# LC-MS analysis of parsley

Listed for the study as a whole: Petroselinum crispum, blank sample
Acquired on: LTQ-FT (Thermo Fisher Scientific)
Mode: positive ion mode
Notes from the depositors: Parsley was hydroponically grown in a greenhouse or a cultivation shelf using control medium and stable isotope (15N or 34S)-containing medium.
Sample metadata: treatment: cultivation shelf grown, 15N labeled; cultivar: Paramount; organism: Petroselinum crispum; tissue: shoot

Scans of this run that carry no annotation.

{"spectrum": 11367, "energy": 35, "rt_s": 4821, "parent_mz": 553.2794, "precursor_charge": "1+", "mz": [261.1765,290.9841,348.6952,366.9764,381.4308,383.3123,385.1571,389.1307,410.2041,463.3688,494.1176,496.3301,503.9353,507.1248,534.5568,535.3309,536.3779,538.2480], "rel": [86,80,95,93,80,296,91,283,79,116,134,166,128,191,252,999,121,117]}

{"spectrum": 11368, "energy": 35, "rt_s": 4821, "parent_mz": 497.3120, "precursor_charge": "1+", "mz": [174.1007,185.2319,211.2311,241.1286,304.3781,334.2939,335.3425,336.3915,341.3595,345.4064,366.3204,370.2975,406.3462,443.6584,444.4382,462.5219,479.5015,480.4529], "rel": [85,58,99,97,64,127,374,999,52,69,63,230,101,78,295,250,280,576]}

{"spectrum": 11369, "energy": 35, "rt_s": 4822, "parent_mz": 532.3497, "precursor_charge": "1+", "mz": [181.1724,271.2216,328.1688,351.3304,369.3232,389.1443,415.3080,427.2274,431.7188,447.3514,488.7188,491.6851,498.3870,499.4058,509.9551,515.2368], "rel": [114,154,278,124,113,94,124,92,234,91,113,135,223,73,146,999]}

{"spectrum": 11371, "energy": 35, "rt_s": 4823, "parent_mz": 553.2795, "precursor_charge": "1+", "mz": [285.0334,365.2717,377.2131,383.2184,389.0823,437.2050,452.2952,455.4993,495.4929,496.3954,516.5690,517.5000,529.7051,532.5012,534.4730,535.2959,535.9550,537.8013], "rel": [154,120,145,999,139,410,146,120,120,221,180,161,125,140,248,739,125,249]}

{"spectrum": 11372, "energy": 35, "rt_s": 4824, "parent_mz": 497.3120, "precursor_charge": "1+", "mz": [173.0394,244.2770,303.3372,304.3316,317.3073,328.2511,334.2578,335.3398,336.3323,352.3600,370.3468,426.3846,443.5420,444.4992,461.4082,462.4739,479.4460,480.3836], "rel": [67,81,73,76,64,69,90,446,999,111,130,64,108,323,75,222,322,450]}

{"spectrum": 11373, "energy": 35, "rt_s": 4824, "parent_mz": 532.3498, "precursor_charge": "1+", "mz": [314.2006,315.2021,343.0025,354.6507,355.3713,367.7638,435.4658,450.2032,459.1701,477.5125,498.5048,512.8679,515.2601,516.1093], "rel": [129,101,143,156,115,157,170,143,170,156,350,253,999,170]}

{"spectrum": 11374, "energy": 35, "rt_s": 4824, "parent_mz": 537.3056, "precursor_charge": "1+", "mz": [194.0258,203.1165,223.2462,258.9890,277.0717,283.0272,335.3555,404.3704,427.7787,479.2666,491.4545,495.5590,499.4370,506.3642,514.4875,518.6757,519.7938,526.8084], "rel": [218,999,427,929,183,165,148,500,271,184,509,200,219,148,360,342,288,291]}

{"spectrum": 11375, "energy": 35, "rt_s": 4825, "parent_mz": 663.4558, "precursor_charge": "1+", "mz": [495.3239,551.4095,607.3711,645.3430], "rel": [67,407,999,44]}

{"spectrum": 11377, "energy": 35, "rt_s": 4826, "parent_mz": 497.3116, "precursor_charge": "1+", "mz": [243.2127,252.1523,261.2823,262.2448,335.2953,336.3564,346.3683,351.3997,352.2649,369.3903,370.3763,388.4366,426.4608,443.4545,444.5042,462.3082,479.5111,480.3818], "rel": [183,102,121,130,566,999,104,182,347,144,319,151,117,109,378,546,354,838]}

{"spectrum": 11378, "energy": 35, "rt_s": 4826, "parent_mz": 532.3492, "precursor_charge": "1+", "mz": [165.0003,294.2236,310.3260,324.3958,349.1315,368.3677,370.0944,420.1878,458.8298,466.5057,473.5049,477.7789,484.0880,496.1911,498.0075,515.2587,516.0065,518.5472], "rel": [175,165,164,177,175,122,111,143,328,314,352,186,292,250,286,999,236,173]}

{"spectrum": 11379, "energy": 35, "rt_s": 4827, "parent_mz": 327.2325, "mz": [137.0331,174.9649,177.0581,189.0650,191.1510,203.1455,213.1632,215.1278,217.0943,229.1999,231.1949,243.1645,245.2242,249.3038,257.2040,271.1436,285.1534,309.2756], "rel": [79,79,98,210,141,204,74,120,142,96,97,166,57,108,118,204,79,999]}

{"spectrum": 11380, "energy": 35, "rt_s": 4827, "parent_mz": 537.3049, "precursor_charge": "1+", "mz": [185.1035,200.9876,203.0964,229.2625,259.2239,375.2693,420.1486,424.7330,447.4182,449.5044,451.3768,462.9631,463.7183,518.8315,519.8339], "rel": [107,121,695,172,999,158,159,172,223,108,274,310,132,489,120]}

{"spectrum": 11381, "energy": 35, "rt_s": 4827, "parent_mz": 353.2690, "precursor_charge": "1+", "mz": [122.0382,135.1086,147.0172,163.1331,173.1422,174.0854,243.2600,244.2506,261.2411,262.3170,279.2984,280.3506,295.2236,313.2673,318.2371,331.1254,335.3539,336.3831], "rel": [25,43,32,33,45,32,85,233,536,999,57,99,39,669,38,324,46,638]}

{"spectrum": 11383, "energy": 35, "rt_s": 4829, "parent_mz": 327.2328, "mz": [137.0319,175.0166,177.0835,186.2193,189.0794,191.1227,203.1724,213.1435,215.0363,217.1486,229.1713,231.0868,243.2169,249.2843,257.1587,271.1305,285.2769,309.2164], "rel": [70,74,111,140,203,133,228,71,118,128,94,80,146,73,115,217,79,999]}

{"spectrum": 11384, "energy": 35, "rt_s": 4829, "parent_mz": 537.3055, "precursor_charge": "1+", "mz": [184.9628,203.1187,203.9604,258.9640,285.2907,315.1392,347.1285,358.8013,375.3301,376.3600,434.2289,444.7441,448.2382,454.3588,456.4188,477.2338,481.2768,519.1720], "rel": [341,999,278,424,161,139,265,139,595,341,164,176,249,341,151,476,213,571]}

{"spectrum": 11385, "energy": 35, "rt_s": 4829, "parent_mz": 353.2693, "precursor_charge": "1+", "mz": [137.1111,149.1180,159.1587,160.1646,164.0735,174.0191,243.3084,244.2498,261.2169,262.2745,273.8138,280.3364,294.8657,309.2065,313.2976,331.1671,335.2680,336.3512], "rel": [25,33,32,36,30,32,104,223,537,999,23,83,42,25,841,541,94,768]}

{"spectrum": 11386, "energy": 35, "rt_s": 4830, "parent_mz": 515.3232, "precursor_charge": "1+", "mz": [206.8908,211.9359,220.9189,241.1904,351.2845,362.6758,388.4131,395.0766,437.3718,443.1208,448.3126,452.0783,456.3685,456.9899,471.3260,479.1989,493.1107,497.3713], "rel": [49,42,46,39,42,53,39,77,86,63,75,89,53,39,35,53,42,999]}

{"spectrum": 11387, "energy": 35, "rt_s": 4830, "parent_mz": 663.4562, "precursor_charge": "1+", "mz": [495.3541,551.2883,607.4167,645.2958], "rel": [38,436,999,38]}

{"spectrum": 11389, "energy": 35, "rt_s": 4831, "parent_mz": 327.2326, "mz": [137.0211,175.0846,177.1131,186.1405,189.0263,191.1188,203.0705,215.0774,217.1812,227.1774,229.1219,231.1382,243.2131,249.2354,257.2354,271.2832,285.2368,309.2148], "rel": [77,63,84,223,168,147,194,104,124,62,95,86,133,106,80,178,77,999]}

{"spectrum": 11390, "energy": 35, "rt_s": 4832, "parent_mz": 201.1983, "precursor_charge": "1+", "mz": [68.9713,70.9218,74.9287,88.9235,94.9747,100.9172,114.9599,130.9914,145.0808,159.1644,171.1738,183.1413,185.0971], "rel": [23,49,61,113,82,75,35,999,200,45,70,11,21]}

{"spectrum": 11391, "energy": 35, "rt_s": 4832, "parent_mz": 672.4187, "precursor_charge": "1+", "mz": [240.2279,328.2252,330.9963,342.2645,373.8514,395.0496,457.8046,493.4921,533.6585,545.2155,561.3597,567.9426,573.6745,579.1822,631.1218,653.5702,654.3347,655.1495], "rel": [165,178,905,404,192,178,218,205,178,191,178,165,178,165,298,381,999,490]}

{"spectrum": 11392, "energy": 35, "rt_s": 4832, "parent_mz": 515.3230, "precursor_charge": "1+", "mz": [185.0512,191.0426,205.0586,299.2486,301.2329,340.1357,345.7142,369.2956,441.4114,443.3256,454.2600,456.4686,461.2168,465.1843,469.7807,483.1459,497.3801,505.9334], "rel": [214,214,125,261,140,154,125,154,139,304,540,289,184,343,259,170,999,242]}

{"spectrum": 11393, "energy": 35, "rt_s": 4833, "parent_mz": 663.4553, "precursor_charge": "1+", "mz": [495.3779,551.4100,607.3850,645.3945], "rel": [29,450,999,20]}

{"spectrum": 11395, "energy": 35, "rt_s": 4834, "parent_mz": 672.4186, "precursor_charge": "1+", "mz": [269.2648,300.1684,313.3293,331.2747,428.1989,454.2532,465.2303,475.0370,492.5814,549.3042,590.6869,629.3770,633.5800,648.7285,653.4539,654.3237,655.0736,663.5013], "rel": [148,162,408,999,230,176,179,162,909,361,562,286,275,205,399,796,496,178]}

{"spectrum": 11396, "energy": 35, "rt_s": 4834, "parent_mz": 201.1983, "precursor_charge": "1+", "mz": [68.9042,70.9326,72.9690,88.9148,95.0182,100.9940,113.0275,114.9679,130.9622,144.9850,159.1431,171.0604,185.1287], "rel": [28,47,12,116,92,82,11,24,999,226,53,80,22]}

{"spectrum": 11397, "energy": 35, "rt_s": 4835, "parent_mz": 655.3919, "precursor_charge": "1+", "mz": [263.1816,297.3301,382.2377,399.3235,403.4979,405.2645,424.3672,470.5767,491.4390,514.1426,536.3651,565.1368,584.8613,591.0867,603.6711,613.7132,636.5610,637.4706], "rel": [121,80,126,76,57,75,100,76,185,57,89,71,75,76,66,83,999,245]}

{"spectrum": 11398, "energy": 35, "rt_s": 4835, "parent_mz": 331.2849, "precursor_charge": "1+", "mz": [252.9775,271.1019,285.2789,286.2343,313.2972], "rel": [20,25,13,12,999]}

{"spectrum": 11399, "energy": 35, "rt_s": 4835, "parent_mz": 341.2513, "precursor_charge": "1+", "mz": [108.9509,247.2798,307.3341,314.3622,315.2345,325.2849], "rel": [12,17,40,48,25,999]}

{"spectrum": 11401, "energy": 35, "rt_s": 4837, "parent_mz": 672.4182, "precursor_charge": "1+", "mz": [331.2158,334.9115,337.1176,491.5472,492.7667,537.6240,587.4724,611.6276,619.8201,621.3720,625.5114,626.2073,629.2307,636.0641,637.4575,643.3867,653.4525,654.5983], "rel": [999,79,62,58,127,154,58,103,62,66,164,54,50,67,157,105,458,428]}

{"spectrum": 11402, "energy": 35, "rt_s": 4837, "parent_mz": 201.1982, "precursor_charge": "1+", "mz": [68.9536,70.9644,74.9344,88.9519,94.9134,101.0056,114.9235,130.9983,145.0281,159.0313,171.1688,185.0533], "rel": [26,46,63,116,84,78,35,999,229,47,76,20]}

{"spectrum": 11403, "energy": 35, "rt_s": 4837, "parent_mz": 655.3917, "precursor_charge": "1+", "mz": [272.9941,347.1006,403.3782,411.4313,436.0320,446.5327,449.2423,470.3528,484.1244,499.3815,507.3839,550.4355,553.3875,634.2180,636.7216,637.3266], "rel": [317,466,386,256,160,198,179,256,294,275,179,443,256,217,999,655]}

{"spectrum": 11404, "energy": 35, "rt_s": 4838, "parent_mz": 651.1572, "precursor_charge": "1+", "mz": [271.0430,433.0513,475.1577,501.3077,519.1512,565.1294,633.3478], "rel": [999,39,40,13,718,78,31]}

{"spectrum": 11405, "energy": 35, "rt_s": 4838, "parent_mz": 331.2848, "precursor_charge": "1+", "mz": [102.1313,105.9982,161.1117,187.1531,206.9552,237.0524,239.2719,253.0437,278.0515,285.3505,300.9769,303.0745,307.9243,312.6692,321.6601], "rel": [27,29,16,13,29,22,72,39,16,29,12,15,18,999,12]}

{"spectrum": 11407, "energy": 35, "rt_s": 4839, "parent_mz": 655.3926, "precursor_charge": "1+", "mz": [317.2706,371.2986,440.3163,441.3772,475.2181,483.5577,492.3222,515.4767,559.5051,560.6049,563.2551,573.9421,595.4847,600.8987,608.6203,636.6425,637.5612,646.7055], "rel": [281,250,488,265,250,250,301,223,266,327,373,220,263,235,307,629,999,278]}

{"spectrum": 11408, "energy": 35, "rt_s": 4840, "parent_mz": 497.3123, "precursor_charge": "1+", "mz": [211.2125,243.1898,259.2260,261.3113,303.3762,315.3289,333.3053,335.2737,345.2394,351.3517,369.3513,377.2719,387.2149,441.1973,442.9018,443.5246,461.4427,479.3600], "rel": [86,137,109,278,92,105,87,999,132,177,397,94,106,90,146,262,240,530]}

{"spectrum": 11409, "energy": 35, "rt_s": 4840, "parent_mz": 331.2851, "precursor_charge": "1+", "mz": [271.2032,313.3105], "rel": [20,999]}

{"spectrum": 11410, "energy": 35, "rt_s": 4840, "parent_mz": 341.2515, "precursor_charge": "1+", "mz": [109.0296,120.9919,123.0862,135.0765,146.9579,149.0989,159.0302,161.0156,175.1325,187.0576,203.1638,217.1553,231.1766,245.2485,247.2598,299.1886,305.2778,323.2654], "rel": [20,40,14,44,22,24,12,31,16,12,15,21,27,11,59,27,26,999]}

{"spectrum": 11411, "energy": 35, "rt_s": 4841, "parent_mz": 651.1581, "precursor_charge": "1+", "mz": [271.0605,313.2148,403.4236,433.0898,475.1550,501.0475,519.2316,565.2267,570.0615,632.4722,633.3646], "rel": [999,17,12,26,65,17,627,48,12,19,19]}

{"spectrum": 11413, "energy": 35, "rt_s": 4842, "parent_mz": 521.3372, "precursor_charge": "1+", "mz": [183.9608,185.0225,271.9153,347.4090,503.4568], "rel": [22,999,12,13,642]}

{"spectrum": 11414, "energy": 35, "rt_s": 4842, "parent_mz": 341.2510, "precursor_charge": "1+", "mz": [106.9765,108.9805,120.9998,135.0687,146.9908,149.0872,157.0072,160.9861,173.0584,183.0414,217.0774,231.0775,245.1860,247.2378,295.1598,299.3272,305.2985,323.3606], "rel": [10,15,30,42,15,29,12,16,16,11,15,13,17,43,13,23,23,999]}

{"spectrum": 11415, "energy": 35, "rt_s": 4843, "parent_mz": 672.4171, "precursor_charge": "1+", "mz": [293.0457,315.3842,330.9276,332.1795,375.0685,395.3120,399.0400,419.2929,511.3238,548.4546,596.4691,615.4134,629.2803,637.5292,638.5953,654.5842,655.6409,664.5012], "rel": [267,221,519,469,194,208,194,261,194,234,513,631,194,452,221,573,999,297]}

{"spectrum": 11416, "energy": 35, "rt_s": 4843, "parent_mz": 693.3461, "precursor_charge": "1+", "mz": [271.2070,285.2337,327.3951,443.4192,462.0331,483.1968,577.4621,595.7783,620.1615,623.2811,625.4125,639.4728,643.3259,647.7986,651.6484,664.5920,674.4892,675.3611], "rel": [690,154,189,353,200,200,333,163,165,198,223,292,200,165,177,177,223,999]}

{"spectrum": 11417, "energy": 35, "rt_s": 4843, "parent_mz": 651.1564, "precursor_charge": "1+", "mz": [271.1619,403.2649,433.1039,475.2899,488.4651,501.2253,519.2032,565.2205,632.4905,633.4383], "rel": [999,15,60,36,13,15,636,38,16,21]}

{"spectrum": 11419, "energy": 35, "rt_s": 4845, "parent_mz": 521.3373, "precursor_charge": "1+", "mz": [184.1839,184.9700,348.0597,502.3575,503.5000], "rel": [56,999,14,22,731]}

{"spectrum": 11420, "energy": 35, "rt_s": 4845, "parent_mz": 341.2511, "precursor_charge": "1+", "mz": [109.0517,121.0383,135.0820,146.9901,149.1260,161.1006,163.0646,173.1319,175.0087,186.9174,217.1638,231.1866,245.2430,247.2825,305.2035,323.2974,341.2510], "rel": [16,28,36,18,22,24,12,10,11,12,24,13,19,41,31,999,21]}

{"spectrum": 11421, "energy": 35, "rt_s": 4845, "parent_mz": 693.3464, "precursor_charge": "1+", "mz": [362.4211,367.1895,379.3818,448.2367,491.3807,493.2758,502.8360,531.4631,553.9611,562.5167,574.4140,640.6055,647.7259,648.8112,661.1940,670.1119,674.5939,675.4400], "rel": [94,117,165,85,327,133,142,125,230,116,85,109,181,124,126,165,557,999]}

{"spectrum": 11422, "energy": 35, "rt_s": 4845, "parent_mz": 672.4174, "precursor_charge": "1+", "mz": [199.2340,314.2971,329.3176,345.0699,383.2595,395.4524,447.3130,484.1927,493.7569,587.3284,599.1760,613.8237,626.3876,627.1555,630.7143,637.3614,654.7838,655.5400], "rel": [137,119,154,169,103,207,98,136,198,161,344,188,344,123,324,236,999,786]}

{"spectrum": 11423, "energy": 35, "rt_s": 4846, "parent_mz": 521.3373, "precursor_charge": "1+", "mz": [184.9618,186.0260,503.4450,504.5253], "rel": [999,150,213,553]}

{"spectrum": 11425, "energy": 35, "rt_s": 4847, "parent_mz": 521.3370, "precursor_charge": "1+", "mz": [185.0058,503.4177], "rel": [999,650]}

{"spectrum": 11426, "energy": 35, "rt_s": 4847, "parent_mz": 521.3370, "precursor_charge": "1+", "mz": [184.9981,186.0825,503.4498,504.5139], "rel": [999,179,257,602]}

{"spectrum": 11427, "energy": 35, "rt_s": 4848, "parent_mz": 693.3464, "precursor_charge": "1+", "mz": [355.3216,379.9614,481.4514,494.4866,497.5840,504.7318,508.3698,515.5496,520.1530,530.8433,551.1423,559.0661,564.8547,595.5455,606.4891,635.9510,674.5270,675.5359], "rel": [135,170,118,128,277,145,251,151,326,127,109,109,127,139,127,109,436,999]}

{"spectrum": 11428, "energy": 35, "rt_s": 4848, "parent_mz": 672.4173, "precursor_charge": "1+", "mz": [211.0324,314.0582,330.8847,365.2551,398.3436,449.4460,455.4146,487.5573,513.0778,557.3104,575.3936,583.7704,587.1518,592.5090,641.6091,653.0828,654.8000,655.8742], "rel": [174,320,160,175,174,173,174,189,250,275,202,306,187,236,174,252,506,999]}

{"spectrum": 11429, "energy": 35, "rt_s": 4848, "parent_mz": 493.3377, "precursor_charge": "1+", "mz": [223.1707,231.2048,249.2054,273.2707,297.1042,317.3770,325.3986,333.3059,365.1535,412.3653,430.5041,439.2906,448.5059,475.3081,476.3846,484.4465], "rel": [121,89,99,110,120,110,125,101,142,195,132,114,142,999,356,404]}

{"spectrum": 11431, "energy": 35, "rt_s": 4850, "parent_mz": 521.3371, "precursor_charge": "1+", "mz": [185.0031,186.0598,503.4688,504.4382], "rel": [999,103,390,330]}

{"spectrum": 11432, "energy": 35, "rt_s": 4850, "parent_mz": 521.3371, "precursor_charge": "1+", "mz": [185.0026,186.0088,187.0465,504.4514,505.5025], "rel": [999,302,114,675,427]}

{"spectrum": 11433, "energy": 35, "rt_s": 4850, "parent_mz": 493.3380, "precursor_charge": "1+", "mz": [245.0335,351.3096,359.2158,405.8300,422.3156,434.6927,446.8560,457.5526,463.1297,471.2551,473.6902,475.4195,478.3957,484.5393], "rel": [69,122,101,90,208,90,280,175,143,112,144,999,136,154]}

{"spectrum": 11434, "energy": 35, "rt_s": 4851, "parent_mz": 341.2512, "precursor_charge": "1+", "mz": [135.0716,279.1840,307.3685,324.6719,325.2981], "rel": [14,10,61,303,999]}

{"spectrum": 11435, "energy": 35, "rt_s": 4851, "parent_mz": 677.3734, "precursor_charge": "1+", "mz": [347.1114,515.4109,516.4667,535.6603,659.3825], "rel": [21,999,117,11,35]}

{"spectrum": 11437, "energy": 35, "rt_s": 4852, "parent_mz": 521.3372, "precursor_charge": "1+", "mz": [185.0193,186.0634,187.0913,504.4730,505.4673], "rel": [999,299,80,702,303]}

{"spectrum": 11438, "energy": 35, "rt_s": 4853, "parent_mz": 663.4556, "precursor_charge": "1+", "mz": [495.3729,551.3534,607.3949,617.3434,627.2827,645.0399], "rel": [53,477,999,14,10,41]}

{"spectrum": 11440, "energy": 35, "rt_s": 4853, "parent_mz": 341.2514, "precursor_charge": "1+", "mz": [121.0659,172.9872,247.3025,301.1315,307.2791,325.2779], "rel": [12,13,34,14,59,999]}

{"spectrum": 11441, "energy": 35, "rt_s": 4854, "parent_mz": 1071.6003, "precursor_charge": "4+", "mz": [409.5326,508.4660,778.7362,844.5468,908.7302,950.9719,957.3994,1040.3024,1107.3905,1225.7808,1234.6265,1235.4882,1260.0322,1292.4124,1435.9630,1504.7806,1816.0988,1962.0642], "rel": [100,124,84,85,609,61,87,113,141,70,320,207,74,999,61,129,77,62]}

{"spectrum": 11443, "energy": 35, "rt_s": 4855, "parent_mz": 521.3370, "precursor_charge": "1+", "mz": [184.9741,186.0384,187.0298,504.3956,505.4239], "rel": [999,331,118,593,573]}

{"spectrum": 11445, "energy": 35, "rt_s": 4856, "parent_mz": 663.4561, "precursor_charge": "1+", "mz": [495.2911,551.3828,607.4219,645.4908], "rel": [51,389,999,19]}

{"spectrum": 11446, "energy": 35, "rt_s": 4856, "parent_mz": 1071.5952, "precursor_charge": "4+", "mz": [409.3484,508.4240,779.0695,844.4104,852.1199,899.6147,908.7324,1019.4587,1226.1626,1234.6511,1235.2816,1236.2373,1259.6837,1292.4351,1293.1167,1321.7494,1364.8339,1537.6576], "rel": [107,61,135,229,42,72,999,48,118,358,476,271,142,376,214,189,82,44]}

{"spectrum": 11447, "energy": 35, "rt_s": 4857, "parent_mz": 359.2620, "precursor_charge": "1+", "mz": [105.9676,109.0563,147.1436,187.0144,191.1506,247.2684,251.2095,265.2303,280.2394,286.3487,296.3242,326.0378,341.4017,343.0392,350.3547], "rel": [13,13,12,14,14,12,257,65,27,15,19,19,999,12,17]}

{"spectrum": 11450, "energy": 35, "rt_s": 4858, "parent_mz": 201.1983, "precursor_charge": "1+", "mz": [70.9424,72.9315,74.9123,88.9250,94.8779,100.9833,113.0651,114.9803,130.9776,145.0490,159.0867,171.1594,183.1030,185.1202], "rel": [49,11,67,122,84,77,11,34,999,232,48,78,13,25]}

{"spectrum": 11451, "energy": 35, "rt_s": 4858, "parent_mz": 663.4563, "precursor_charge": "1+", "mz": [495.4343,551.3306,607.3193,607.9611,645.4111], "rel": [53,434,999,10,41]}

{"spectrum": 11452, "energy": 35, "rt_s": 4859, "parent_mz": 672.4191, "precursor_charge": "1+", "mz": [293.1337,331.0782,390.3586,480.1914,492.8719,503.3484,520.5194,562.1644,568.2554,599.0517,615.6425,624.2316,626.2358,627.0775,634.1758,642.1017,653.6113,654.7907], "rel": [240,262,324,409,658,263,305,282,572,387,200,371,284,220,325,388,262,999]}

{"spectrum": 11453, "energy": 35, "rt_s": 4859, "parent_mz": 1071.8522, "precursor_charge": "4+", "mz": [797.4366,857.8168,872.2007,1007.3674,1021.7412,1042.5649,1234.7764,1497.5540], "rel": [851,647,715,919,988,999,851,908]}

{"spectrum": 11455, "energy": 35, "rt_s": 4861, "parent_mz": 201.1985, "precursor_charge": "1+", "mz": [68.8888,74.8938,82.9992,89.0656,95.0091,100.9837,113.0006,115.0588,130.9665,145.0986,159.0859,171.1210,183.1405,185.2160], "rel": [32,62,11,110,88,75,14,32,999,238,59,90,19,30]}

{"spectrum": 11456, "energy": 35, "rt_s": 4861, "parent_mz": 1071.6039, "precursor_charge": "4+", "mz": [508.4059,579.5138,778.7018,844.5631,851.8156,908.6350,1030.9302,1212.0181,1235.0364,1235.8080,1248.9128,1259.7349,1292.4897,1322.1016,1504.6576,1537.4551,1687.6537,1890.0092], "rel": [84,118,75,249,89,999,69,103,767,580,80,154,672,119,98,85,80,122]}

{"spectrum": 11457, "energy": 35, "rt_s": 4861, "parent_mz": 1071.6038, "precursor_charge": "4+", "mz": [409.3542,508.5169,679.1708,844.4084,877.7925,908.4636,909.5793,1074.4597,1107.3085,1225.9086,1234.6780,1235.3978,1248.5712,1259.3363,1292.2229,1292.8438,1321.6709,1497.3112], "rel": [333,274,208,303,201,999,170,271,231,188,572,648,243,203,765,390,192,233]}

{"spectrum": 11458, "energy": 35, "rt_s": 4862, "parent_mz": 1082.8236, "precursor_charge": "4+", "mz": [415.5078,852.5660,917.2576,918.1476,977.6387,1004.6796,1087.6890,1222.3320,1223.6639,1247.0079,1247.8564,1266.9058,1271.1470,1289.6418,1290.6613,1304.8676,1313.1151,1377.8131], "rel": [125,191,599,200,87,84,108,120,92,518,517,94,314,137,102,999,182,105]}
